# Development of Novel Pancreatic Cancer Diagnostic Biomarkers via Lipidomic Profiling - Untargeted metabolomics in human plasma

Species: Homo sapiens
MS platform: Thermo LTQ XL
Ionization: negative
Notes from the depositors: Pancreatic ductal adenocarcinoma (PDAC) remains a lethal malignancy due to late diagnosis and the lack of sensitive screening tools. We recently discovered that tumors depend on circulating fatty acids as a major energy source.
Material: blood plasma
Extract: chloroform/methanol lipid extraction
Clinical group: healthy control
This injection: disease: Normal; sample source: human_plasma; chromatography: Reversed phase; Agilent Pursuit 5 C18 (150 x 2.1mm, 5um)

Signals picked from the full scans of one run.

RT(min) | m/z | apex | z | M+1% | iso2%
8.54 | 774.5 | 1.6e4 | - | - | -
8.61 | 181.0 | 4.7e4 | - | - | -
8.61 | 249.0 | 3.4e4 | - | - | -
8.61 | 219.0 | 1.1e4 | - | - | -
8.63 | 157.0 | 1.5e4 | - | - | -
8.70 | 750.5 | 3.1e4 | - | - | -
8.78 | 856.6 | 7.9e4 | 1 | 50 | 15
8.78 | 250.1 | 6.1e4 | - | - | -
8.78 | 129.0 | 2.7e4 | - | - | -
8.81 | 91.0 | 1.9e4 | - | - | -
8.81 | 127.0 | 1.2e4 | - | - | -
8.94 | 175.0 | 1.4e4 | - | - | -
9.00 | 181.0 | 7.1e4 | - | - | -
9.00 | 157.0 | 2.2e4 | - | - | -
9.00 | 726.5 | 2.0e4 | - | - | -
9.00 | 201.1 | 1.5e4 | - | - | -
9.01 | 113.0 | 4.1e5 | - | - | -
9.01 | 249.0 | 6.0e4 | - | - | -
9.01 | 159.0 | 2.4e4 | - | - | -
9.01 | 316.9 | 2.0e4 | - | - | -
9.01 | 138.0 | 1.9e4 | - | - | -
9.01 | 130.0 | 1.8e4 | - | - | -
9.01 | 131.1 | 1.1e4 | - | - | -
9.06 | 219.0 | 1.3e4 | - | - | -
9.17 | 803.6 | 8.7e4 | 1 | 48 | -
9.17 | 91.0 | 1.5e4 | - | - | -
9.24 | 233.2 | 1.1e4 | - | - | -
9.30 | 806.6 | 1.2e4 | - | - | -
9.33 | 832.6 | 7.4e4 | 1 | 46 | 14
9.33 | 829.6 | 3.6e4 | 1 | 53 | -
9.33 | 111.0 | 2.5e4 | - | - | -
9.33 | 127.0 | 1.4e4 | - | - | -
9.40 | 103.0 | 1.3e4 | - | - | -
9.47 | 91.0 | 1.4e4 | - | - | -
9.49 | 855.7 | 6.6e4 | 1 | 49 | 14
9.55 | 638.6 | 1.7e4 | - | - | -
9.70 | 219.0 | 1.2e4 | - | - | -
9.73 | 157.0 | 2.3e4 | - | - | -
9.74 | 229.2 | 1.7e4 | - | - | -
9.79 | 131.1 | 1.3e4 | - | - | -
